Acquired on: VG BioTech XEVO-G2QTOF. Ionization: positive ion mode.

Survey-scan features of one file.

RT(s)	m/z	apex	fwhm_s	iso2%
133	400.141	4.0e2	8	-
133	125.060	2.3e2	10	-
133	316.129	1.9e2	5	-
133	151.035	1.4e2	11	-
134	206.047	6.2e2	4	-
134	247.126	4.4e2	7	-
134	209.078	3.2e2	7	-
134	158.082	2.5e2	7	-
134	369.119	2.0e2	8	-
134	142.126	1.5e2	7	-
134	153.125	1.4e2	3	-
135	746.176	8.3e2	3	-
135	107.048	4.3e2	5	-
135	85.027	3.1e2	8	-
135	109.028	2.0e2	2	-
135	186.074	1.2e2	6	-
136	163.076	8.5e2	4	-
136	153.055	8.2e2	7	-
136	147.044	6.4e2	4	-
136	145.048	6.3e2	6	-
136	514.223	3.2e2	6	-
136	605.225	3.2e2	8	-
136	200.090	2.9e2	5	-
136	138.053	1.8e2	10	-
136	85.029	1.8e2	12	-
136	252.103	1.5e2	7	-
136	261.085	1.5e2	8	-
136	129.091	1.2e2	10	-
136	474.108	7.4e2	6	-
136	289.091	6.5e2	6	-
136	237.085	5.3e2	7	-
136	168.067	3.4e2	6	-
136	139.075	2.5e2	11	-
136	530.181	2.5e2	6	-
136	146.060	2.0e2	8	-
136	112.074	1.8e2	5	-
136	97.026	1.5e2	9	-
136	113.965	1.3e2	6	-
138	324.229	8.3e2	7	-
138	544.238	5.9e2	4	-
138	158.070	5.7e2	5	-
138	142.086	4.1e2	5	-
138	362.147	3.2e2	6	-
138	135.568	2.0e2	5	-
138	195.122	1.6e2	5	-
138	169.976	1.2e2	8	-
139	188.038	8.9e2	2	-
139	135.067	7.5e2	5	-
139	341.121	6.0e2	5	-
139	367.147	4.5e2	3	-
139	182.054	4.0e2	4	-
139	399.123	2.2e2	5	-
139	179.067	1.9e2	11	-
140	256.151	7.4e2	7	-
140	394.170	6.8e2	3	-
140	807.194	5.4e2	5	-
140	339.155	4.3e2	4	-
140	146.166	2.8e2	4	-
140	136.074	2.3e2	8	-
140	316.089	2.3e2	9	-
140	619.256	1.9e2	4	-
140	211.567	1.4e2	5	-
141	109.063	4.0e2	2	-
141	141.958	3.4e2	6	-
141	164.107	2.6e2	4	-
141	310.012	2.4e2	4	-
141	233.979	1.2e2	8	-
142	430.060	3.0e2	3	-
142	155.070	2.1e2	11	-
142	211.112	1.8e2	6	-
142	122.026	1.7e2	7	-
143	127.074	4.0e2	8	-
143	190.105	1.7e2	5	-
143	145.045	1.5e2	4	-
143	278.607	5.2e2	5	-
143	186.956	2.1e2	5	-
143	130.007	1.9e2	5	-
143	157.999	1.7e2	3	-
143	184.066	1.4e2	6	-
144	158.117	6.7e2	2	-
144	113.059	5.4e2	7	-
144	183.060	3.3e2	6	-
144	158.080	2.4e2	10	-
144	113.962	2.0e2	8	-
144	322.211	1.7e2	5	-
144	181.049	4.6e2	7	-
144	369.995	3.9e2	5	-
144	171.064	3.2e2	4	-
144	317.105	3.2e2	6	-
144	153.051	2.7e2	4	-
144	159.118	1.7e2	4	-
145	402.201	7.2e2	8	-
145	137.021	4.5e2	4	-
145	130.966	4.0e2	11	-
145	522.209	2.6e2	10	-
145	306.165	2.2e2	7	-
145	125.061	1.8e2	5	-
145	233.983	1.3e2	8	-
145	153.126	1.2e2	8	-
146	164.070	7.4e2	5	-
146	201.075	4.5e2	6	-
146	151.076	3.9e2	6	-
146	369.117	3.1e2	4	-
146	365.142	2.3e2	7	-
146	156.065	1.9e2	6	-
146	99.079	1.9e2	6	-
146	233.152	1.6e2	5	-
147	676.164	5.8e2	8	-
147	605.247	4.7e2	5	-
147	317.097	4.5e2	3	-
147	693.184	2.6e2	7	-
147	171.992	2.3e2	7	-
147	252.138	2.0e2	6	-
147	693.149	1.7e2	10	-
147	327.110	1.6e2	6	-
148	283.164	9.0e2	3	-
148	274.104	6.7e2	5	-
149	605.231	7.0e2	7	-
149	365.119	6.8e2	4	-
149	372.225	6.2e2	4	-
149	675.146	4.5e2	5	-
149	518.137	4.0e2	21	-
149	193.073	2.7e2	11	-
149	516.224	2.3e2	6	-
150	349.143	1.6e2	6	-
150	158.116	6.4e2	4	-
150	530.190	5.7e2	3	-
150	239.094	4.3e2	5	-
150	171.100	4.2e2	4	-
150	344.184	2.8e2	6	-
150	131.069	2.1e2	7	-
150	111.019	2.1e2	9	-
150	182.978	1.8e2	11	-
151	449.141	7.7e2	6	-
151	705.157	3.8e2	5	-
151	158.002	3.3e2	17	-
151	127.112	2.5e2	8	-
151	211.097	1.4e2	5	-
151	288.088	1.3e2	5	-
151	219.048	4.3e2	4	-
151	145.048	2.6e2	12	-
152	224.087	2.9e2	5	-
152	235.061	2.9e2	6	-
152	128.950	2.2e2	11	-
152	273.057	1.6e2	10	-
153	295.100	4.3e2	7	-
153	822.301	4.0e2	5	-
153	130.963	3.2e2	11	-
153	393.170	3.0e2	7	-
153	153.054	2.9e2	5	-
153	154.085	2.7e2	5	-
153	706.261	2.2e2	5	-
153	187.095	2.0e2	7	-
155	155.070	5.2e2	5	-
155	135.100	4.5e2	7	-
155	121.064	3.3e2	9	-
155	393.180	2.8e2	7	-
155	456.141	2.4e2	9	-
155	97.027	1.8e2	6	-
155	195.106	1.4e2	7	-
156	235.143	8.6e2	4	-
156	204.031	7.0e2	4	-
156	130.968	3.5e2	5	-
156	186.956	2.9e2	9	-
156	207.136	1.7e2	5	-
156	335.111	8.8e2	6	-
156	171.104	2.7e2	10	-
156	151.037	2.0e2	15	-
156	171.993	1.8e2	3	-
156	333.095	1.6e2	4	-
156	295.065	1.5e2	7	-
156	155.065	1.5e2	7	-
156	99.081	1.3e2	7	-
157	348.142	3.6e2	8	-
157	346.136	3.1e2	5	-
157	539.190	3.0e2	5	-
157	303.142	2.6e2	3	-
157	251.139	2.0e2	7	-
157	169.086	1.7e2	3	-
157	195.065	1.6e2	6	-
157	341.060	1.5e2	5	-
158	153.091	2.5e2	7	-
158	143.109	2.0e2	4	-
158	194.080	1.6e2	8	-
158	113.965	1.4e2	8	-
158	726.217	1.4e2	14	-
158	251.101	1.3e2	3	-
158	499.123	5.0e2	9	-
158	477.176	3.1e2	3	-
158	181.086	2.8e2	4	-
158	747.145	2.6e2	18	-
158	127.075	2.5e2	18	-
158	334.147	2.3e2	11	-
158	239.149	2.1e2	4	-
159	137.060	8.4e2	7	-
159	490.266	3.7e2	8	-
159	341.068	2.9e2	7	-
159	115.075	2.3e2	9	-
159	447.121	2.0e2	8	-
159	157.047	1.9e2	19	-
